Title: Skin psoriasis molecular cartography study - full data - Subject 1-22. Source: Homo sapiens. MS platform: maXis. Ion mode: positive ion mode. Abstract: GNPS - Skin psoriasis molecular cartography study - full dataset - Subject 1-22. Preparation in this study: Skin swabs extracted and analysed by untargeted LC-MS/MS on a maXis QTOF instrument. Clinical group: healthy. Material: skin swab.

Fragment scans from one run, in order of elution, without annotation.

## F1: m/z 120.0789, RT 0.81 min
(91.0541, 6) (96.9951, 7) (103.0442, 9) (120.0807, 100)

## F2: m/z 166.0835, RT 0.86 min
(82.0250, 2) (102.9714, 3) (103.0509, 5) (107.0488, 2) (120.0812, 85) (121.0833, 5) (149.0595, 2) (162.0117, 2) (166.0860, 100)

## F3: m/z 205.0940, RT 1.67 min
(154.9683, 11) (159.0729, 11) (170.0587, 15) (181.9464, 9) (188.0701, 100) (189.0746, 50) (190.0706, 15) (205.0955, 30)

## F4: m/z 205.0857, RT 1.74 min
(103.0523, 4) (146.0613, 15) (155.0595, 4) (159.9702, 3) (170.0599, 2) (188.0692, 100) (189.0748, 14) (194.9410, 3)

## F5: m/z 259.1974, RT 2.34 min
(99.0780, 9) (128.1069, 8) (156.1370, 100) (157.1427, 38) (236.9413, 7) (243.1269, 4)

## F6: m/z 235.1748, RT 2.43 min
(86.0956, 100) (125.0577, 55) (143.0008, 33) (143.0714, 36) (194.9847, 29) (212.9546, 32)

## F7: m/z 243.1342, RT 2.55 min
(129.0701, 18) (132.1029, 43) (196.1345, 11) (197.1289, 100) (217.0578, 10) (224.9823, 8) (225.1151, 14) (241.1573, 15)

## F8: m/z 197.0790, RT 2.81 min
(165.0361, 100) (174.0878, 25) (174.9693, 92) (187.9596, 41)

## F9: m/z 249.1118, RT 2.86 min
(129.0722, 8) (159.0788, 14) (161.0674, 17) (191.0259, 12) (204.0137, 8) (210.1132, 11) (217.0884, 16) (220.9389, 11) (231.1055, 9) (249.1083, 100)

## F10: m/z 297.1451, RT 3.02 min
(133.1000, 12) (175.0695, 9) (181.0554, 14) (181.2243, 4) (185.1305, 14) (205.0550, 19) (210.0687, 22) (223.1186, 15) (232.9425, 16) (236.1274, 21) (237.0951, 23) (251.1467, 14) (257.2395, 14) (257.2613, 20) (263.1153, 12) (275.0820, 22) (277.1109, 20) (279.1413, 100) (295.1678, 18)

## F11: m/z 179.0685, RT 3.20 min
(147.0385, 4) (151.0713, 15) (161.0602, 9) (173.9856, 14) (176.0190, 13) (179.0697, 100)

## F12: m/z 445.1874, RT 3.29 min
(233.1066, 8) (249.1354, 14) (276.9695, 8) (325.2973, 4) (398.1817, 4) (399.1482, 6) (403.0209, 11) (412.1580, 8) (415.7491, 5) (445.1860, 100)

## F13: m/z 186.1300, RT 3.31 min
(93.0308, 9) (120.9800, 13) (125.9599, 10) (145.1054, 7) (163.1147, 59) (167.1100, 8) (171.0955, 12) (181.1268, 53) (181.9515, 8) (181.9958, 5) (186.1302, 100)

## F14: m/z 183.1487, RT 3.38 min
(113.9600, 5) (156.1363, 58) (157.1384, 7) (159.9691, 9) (165.1009, 7) (180.0171, 4) (183.1472, 100)

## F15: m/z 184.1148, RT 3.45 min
(75.0243, 8) (80.9484, 4) (113.9625, 8) (125.0577, 14) (142.9611, 12) (143.0858, 6) (143.9638, 11) (143.9946, 9) (155.9692, 7) (157.1378, 12) (161.0999, 23) (167.0638, 15) (174.9696, 9) (179.1082, 22) (180.1163, 6) (184.1172, 100)

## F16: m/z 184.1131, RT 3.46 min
(79.0247, 7) (95.0148, 6) (131.9705, 10) (138.1307, 7) (141.9570, 12) (143.0854, 9) (156.1513, 8) (159.9705, 10) (161.0976, 27) (162.0093, 15) (163.0895, 5) (163.1114, 6) (179.1092, 9) (180.0065, 6) (184.1156, 100)

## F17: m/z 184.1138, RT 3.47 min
(95.0185, 20) (117.9811, 12) (127.0120, 23) (127.0934, 17) (131.9697, 19) (141.9588, 19) (143.0903, 26) (156.1393, 9) (159.9684, 49) (161.0989, 78) (162.0954, 14) (163.1136, 19) (179.1127, 27) (181.1257, 15) (184.1112, 100)

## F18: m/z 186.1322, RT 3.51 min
(76.0223, 13) (93.0711, 17) (101.9862, 13) (107.0461, 12) (128.0920, 14) (163.1149, 67) (164.1185, 28) (167.0736, 14) (181.1263, 27) (186.1298, 100)

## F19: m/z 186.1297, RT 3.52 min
(77.0066, 2) (83.0816, 8) (84.9632, 10) (114.9746, 10) (115.0618, 12) (127.0913, 21) (145.0998, 8) (162.1058, 10) (163.1127, 100) (168.1091, 7) (176.9702, 5) (181.1252, 24) (182.1185, 10) (186.1320, 77)

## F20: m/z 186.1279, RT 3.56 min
(134.0237, 15) (145.1087, 27) (163.1138, 100) (163.8335, 4) (164.1131, 28) (167.1433, 14) (169.1238, 3) (174.0622, 18) (181.1203, 13) (186.1287, 94)

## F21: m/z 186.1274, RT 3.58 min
(83.0504, 6) (107.0532, 6) (121.0697, 5) (147.0841, 4) (163.1141, 100) (164.1175, 12) (169.0865, 5) (180.8155, 4) (181.1250, 42) (181.8435, 3) (182.1323, 10)

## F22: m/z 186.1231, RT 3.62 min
(83.0837, 8) (99.0598, 6) (127.1008, 6) (143.9609, 6) (145.1007, 19) (146.1049, 5) (149.1270, 2) (158.1170, 6) (162.1017, 6) (163.1142, 100) (164.1205, 8) (169.0778, 4) (181.1262, 30)

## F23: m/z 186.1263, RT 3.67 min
(108.0517, 9) (114.0547, 9) (126.1018, 8) (139.1190, 21) (145.1133, 6) (151.1178, 7) (161.0960, 7) (163.0843, 8) (163.1157, 100) (163.2082, 4) (164.1071, 17) (179.9838, 6) (181.1224, 17) (181.9492, 9) (182.1232, 12) (186.1292, 93)

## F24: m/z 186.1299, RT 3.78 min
(85.1009, 11) (107.0545, 10) (133.0588, 7) (145.1051, 11) (163.1142, 26) (164.1163, 13) (181.1287, 18) (186.1290, 100)

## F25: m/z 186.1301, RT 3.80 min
(75.0268, 7) (99.0605, 5) (103.0518, 6) (121.0681, 7) (127.0913, 14) (128.0954, 4) (135.0833, 5) (145.1024, 18) (163.1138, 100) (163.2089, 5) (164.1141, 11) (165.1093, 5) (173.0006, 4) (181.1200, 15) (182.1277, 5) (186.1311, 58)

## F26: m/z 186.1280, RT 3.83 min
(84.9553, 5) (100.0591, 6) (118.9628, 4) (127.0891, 7) (127.1109, 3) (141.0557, 5) (145.1031, 17) (159.0039, 3) (161.1026, 4) (163.1139, 100) (164.1167, 17) (180.0185, 8) (181.1230, 32) (186.1318, 83)

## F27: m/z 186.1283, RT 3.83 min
(80.9980, 3) (95.0154, 8) (107.0500, 4) (127.0964, 5) (143.9948, 4) (145.0998, 3) (147.0987, 3) (162.9737, 4) (163.1133, 100) (164.1166, 19) (180.1019, 3) (181.1235, 32) (182.1253, 14) (183.1132, 3) (186.1305, 56)

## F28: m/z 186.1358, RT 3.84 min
(91.0455, 7) (145.1081, 6) (146.1070, 8) (163.1147, 100) (164.1196, 6) (165.1069, 7) (167.1153, 5) (168.1179, 5) (181.1256, 17) (181.9508, 5) (186.1330, 34)

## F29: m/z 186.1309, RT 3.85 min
(99.0623, 15) (127.0940, 22) (128.0912, 13) (130.0657, 15) (145.1050, 21) (146.1060, 12) (161.0926, 9) (163.1154, 81) (165.1146, 10) (166.9582, 9) (167.1021, 14) (181.1231, 45) (181.9583, 8) (182.0013, 4) (182.1308, 21) (186.1283, 100)

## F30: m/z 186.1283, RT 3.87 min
(93.0335, 3) (124.0906, 3) (127.0920, 8) (143.9910, 5) (145.1044, 5) (163.1140, 75) (164.1162, 6) (165.1088, 4) (167.9484, 4) (181.1263, 33) (182.1339, 6) (186.1310, 100)

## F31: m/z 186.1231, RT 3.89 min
(77.0080, 7) (95.0146, 4) (97.9919, 4) (99.0632, 6) (121.0639, 4) (127.0942, 8) (145.1063, 18) (145.9305, 2) (153.0852, 3) (162.0590, 5) (163.1150, 100) (164.1204, 5) (170.0550, 4) (181.1257, 36) (181.9450, 3)

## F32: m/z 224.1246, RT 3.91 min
(147.1135, 60) (161.0927, 100)

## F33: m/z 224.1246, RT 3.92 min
(109.1081, 84) (125.0223, 92) (185.0968, 100) (197.9638, 86) (200.0963, 69) (207.0944, 55)

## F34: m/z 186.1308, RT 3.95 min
(79.0185, 4) (89.0383, 3) (93.0345, 8) (93.0713, 5) (103.0627, 7) (113.9618, 4) (117.0697, 3) (125.0314, 5) (127.0905, 5) (128.0961, 4) (145.1066, 13) (145.9235, 3) (160.0014, 3) (163.1133, 100) (164.1151, 7) (165.1102, 6) (167.1047, 3) (181.1228, 42) (181.9534, 3) (182.1303, 9) (186.1304, 73)

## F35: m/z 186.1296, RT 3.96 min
(94.0336, 4) (100.0644, 3) (102.0332, 4) (103.0624, 3) (121.0687, 6) (127.0962, 12) (128.0917, 4) (145.1017, 10) (161.0956, 4) (162.8436, 3) (163.1135, 100) (164.1136, 12) (181.1239, 24) (182.1242, 6) (186.1302, 83)

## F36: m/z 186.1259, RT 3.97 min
(95.0206, 5) (97.9874, 3) (99.0605, 5) (103.0489, 4) (116.9718, 3) (127.0976, 5) (128.0970, 5) (143.9990, 3) (145.1039, 17) (159.1159, 3) (163.1137, 100) (164.1183, 12) (165.1161, 4) (167.1142, 4) (181.1258, 30) (182.1254, 4)

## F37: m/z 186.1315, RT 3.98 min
(99.0660, 6) (100.0624, 3) (117.0721, 4) (143.0888, 4) (145.1007, 10) (153.0859, 4) (163.1144, 100) (164.1151, 4) (169.1172, 4) (181.0886, 2) (181.1233, 10) (182.1252, 3) (186.1311, 67)

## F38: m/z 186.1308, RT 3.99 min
(79.0186, 4) (125.0352, 4) (127.0940, 26) (128.0954, 7) (142.1203, 6) (145.1044, 11) (162.8861, 2) (163.1141, 94) (164.1101, 8) (165.1206, 6) (169.1216, 5) (181.1274, 29) (182.9478, 4) (186.1309, 100)

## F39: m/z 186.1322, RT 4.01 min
(99.0594, 5) (113.0221, 6) (117.9784, 3) (127.0955, 8) (144.9867, 4) (145.1015, 25) (163.0046, 6) (163.0723, 6) (163.1151, 90) (164.1139, 12) (181.1252, 34) (182.1333, 7) (186.1304, 100)

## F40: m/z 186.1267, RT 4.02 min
(79.0181, 4) (93.0387, 6) (107.0845, 3) (121.0731, 7) (127.0921, 5) (145.1033, 23) (163.1150, 100) (164.1145, 7) (165.1075, 3) (177.0151, 5) (181.1248, 35) (182.1225, 2) (182.1421, 3) (186.1297, 55)

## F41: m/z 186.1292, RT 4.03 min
(95.0149, 3) (107.0522, 3) (116.0046, 5) (127.0895, 16) (128.0934, 3) (141.0597, 5) (145.1036, 15) (146.1088, 2) (156.0896, 3) (161.1267, 3) (162.1040, 3) (163.1136, 100) (163.9678, 3) (164.1155, 11) (165.1140, 3) (167.1467, 3) (181.1249, 19) (186.1315, 55)

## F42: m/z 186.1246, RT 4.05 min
(95.0078, 4) (99.0611, 3) (107.0489, 3) (108.0529, 4) (127.0928, 7) (139.9885, 3) (144.9639, 3) (145.1059, 13) (146.1029, 3) (162.0139, 4) (163.1139, 100) (164.1178, 17) (181.1248, 58) (181.9472, 2)

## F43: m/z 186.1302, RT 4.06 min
(75.0246, 4) (95.0135, 6) (125.0649, 4) (141.0587, 4) (145.1033, 17) (163.0008, 3) (163.0417, 4) (163.1155, 100) (164.1154, 17) (181.1258, 48) (182.1310, 4) (186.1303, 68)

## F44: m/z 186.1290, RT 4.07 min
(87.0254, 3) (89.0405, 6) (95.0091, 4) (109.1051, 7) (127.0942, 8) (128.0930, 3) (145.1068, 17) (163.1140, 100) (164.1140, 9) (169.0923, 3) (181.1258, 49) (182.1298, 4) (186.1293, 86)

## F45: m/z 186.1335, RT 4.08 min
(89.0441, 3) (93.0398, 2) (97.9909, 3) (99.0644, 3) (100.0619, 2) (117.0715, 3) (127.0922, 7) (145.1061, 4) (146.1068, 2) (161.0941, 3) (163.0236, 3) (163.1153, 100) (164.1172, 15) (167.1075, 3) (181.1249, 23) (186.1302, 32)

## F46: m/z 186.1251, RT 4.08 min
(75.0266, 4) (85.0531, 4) (89.0397, 5) (93.0396, 4) (95.0159, 3) (99.0632, 4) (107.0518, 4) (115.0083, 4) (121.0710, 4) (125.0573, 5) (127.0921, 6) (145.0976, 16) (146.1041, 8) (151.9802, 4) (163.1142, 100) (164.1189, 14) (165.1095, 3) (165.1294, 4) (177.1312, 2) (181.1248, 29)

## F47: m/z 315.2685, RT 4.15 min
(212.1999, 100) (213.2042, 19)

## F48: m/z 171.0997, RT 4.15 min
(85.0643, 16) (99.0429, 15) (102.0299, 21) (107.0866, 24) (111.0467, 17) (150.0085, 26) (153.0866, 39) (159.0537, 23) (167.9499, 3) (171.1018, 100)

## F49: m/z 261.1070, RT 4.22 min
(178.0896, 100) (215.0610, 59) (235.0214, 51)

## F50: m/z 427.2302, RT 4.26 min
(169.0785, 9) (205.0864, 13) (237.1427, 7) (245.1211, 4) (247.0760, 14) (248.2735, 3) (265.1725, 16) (267.1191, 12) (301.0887, 11) (309.1064, 7) (408.1817, 14) (427.2355, 100)

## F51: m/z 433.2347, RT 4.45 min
(125.0951, 8) (133.0888, 7) (153.0862, 7) (161.1012, 8) (169.0176, 6) (169.1272, 7) (171.0980, 15) (189.1196, 14) (205.0303, 11) (227.1250, 56) (228.1121, 8) (228.1370, 11) (231.0492, 7) (245.1364, 88) (246.1364, 9) (385.1226, 6) (397.2176, 32) (398.2234, 13) (415.2311, 100) (416.2470, 8) (417.2397, 9) (431.1692, 6)

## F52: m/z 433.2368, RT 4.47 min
(86.1008, 7) (97.0997, 6) (125.0950, 21) (139.1115, 5) (171.0948, 5) (189.1069, 25) (227.1271, 73) (228.1294, 26) (229.1251, 9) (245.1363, 100) (246.1374, 25) (249.1566, 6) (280.2034, 6) (311.2364, 5) (336.1940, 7) (357.1394, 7) (397.0778, 5) (397.2141, 33) (398.1427, 5) (398.2175, 10) (415.2310, 100) (416.2353, 46)

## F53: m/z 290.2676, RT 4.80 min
(103.0484, 57) (130.8375, 25) (232.1152, 62) (242.2455, 100) (249.0602, 73) (253.2153, 44) (272.2513, 47)

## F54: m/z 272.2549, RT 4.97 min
(121.1004, 5) (161.0468, 6) (185.1839, 5) (187.1301, 5) (194.9824, 4) (224.2412, 8) (236.2351, 7) (237.2482, 3) (254.2452, 100) (255.2502, 21) (256.2485, 5)

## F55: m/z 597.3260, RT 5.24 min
(163.0899, 7) (201.0343, 8) (227.1215, 16) (231.0609, 9) (231.1670, 7) (251.1111, 8) (266.8122, 5) (278.1058, 8) (289.9781, 10) (325.1078, 5) (327.1605, 7) (363.9385, 7) (387.2422, 13) (409.2097, 14) (410.2109, 6) (418.8859, 8) (437.2107, 32) (472.8221, 5) (525.9929, 5) (565.4009, 9) (585.5297, 9) (597.3314, 100)

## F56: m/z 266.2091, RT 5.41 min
(96.0832, 11) (167.0477, 8) (192.1138, 12) (252.0979, 8) (266.2059, 100)

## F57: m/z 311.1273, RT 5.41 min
(142.9176, 12) (142.9414, 27) (171.1033, 17) (173.1271, 15) (181.0799, 11) (193.1192, 11) (194.1239, 15) (231.0887, 9) (243.1748, 11) (254.8428, 11) (271.0706, 12) (291.1865, 12) (309.2940, 11) (311.1232, 100)

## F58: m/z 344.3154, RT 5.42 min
(94.0701, 23) (113.0567, 18) (136.9207, 20) (157.0099, 11) (165.1349, 21) (172.9407, 20) (189.1105, 13) (190.9525, 13) (196.2046, 11) (208.9648, 22) (240.2311, 11) (276.3423, 20) (278.2810, 68) (288.2681, 18) (308.2903, 83) (309.2983, 100) (325.2573, 22) (326.3030, 38) (328.2500, 16) (341.1286, 23) (342.1833, 21) (344.3119, 60)

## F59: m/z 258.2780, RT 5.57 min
(76.0402, 15) (95.0834, 12) (145.1269, 7) (195.9589, 11) (241.2412, 12) (258.2765, 100)

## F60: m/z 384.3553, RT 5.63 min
(105.0699, 6) (120.0518, 6) (126.1330, 6) (209.1137, 5) (245.0609, 4) (255.0644, 5) (281.2943, 6) (282.2814, 45) (283.2825, 11) (299.3062, 7) (300.3008, 4) (301.0647, 9) (324.2183, 5) (336.2036, 5) (340.0237, 9) (346.0005, 8) (365.1692, 4) (384.3541, 100)

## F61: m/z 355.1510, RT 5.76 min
(137.0029, 7) (139.1508, 12) (147.0794, 15) (185.9659, 9) (197.0722, 6) (221.1152, 8) (239.1875, 7) (256.1240, 13) (278.0707, 9) (294.2100, 7) (295.2141, 11) (296.2981, 5) (313.2946, 5) (314.3020, 16) (331.2006, 6) (331.2994, 11) (333.1499, 7) (353.1528, 11) (355.1534, 100)

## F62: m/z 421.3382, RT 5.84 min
(109.0663, 5) (119.0467, 5) (126.0498, 10) (177.1104, 4) (207.1152, 4) (252.8851, 2) (277.1786, 5) (279.0840, 4) (291.0438, 1) (296.2961, 10) (307.9016, 3) (308.1790, 3) (318.2708, 7) (333.1161, 4) (363.3368, 21) (364.3321, 5) (377.3430, 4) (385.9013, 6) (401.1706, 8) (421.3355, 100)

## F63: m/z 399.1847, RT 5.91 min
(296.2942, 100) (297.2964, 21) (399.1844, 6)
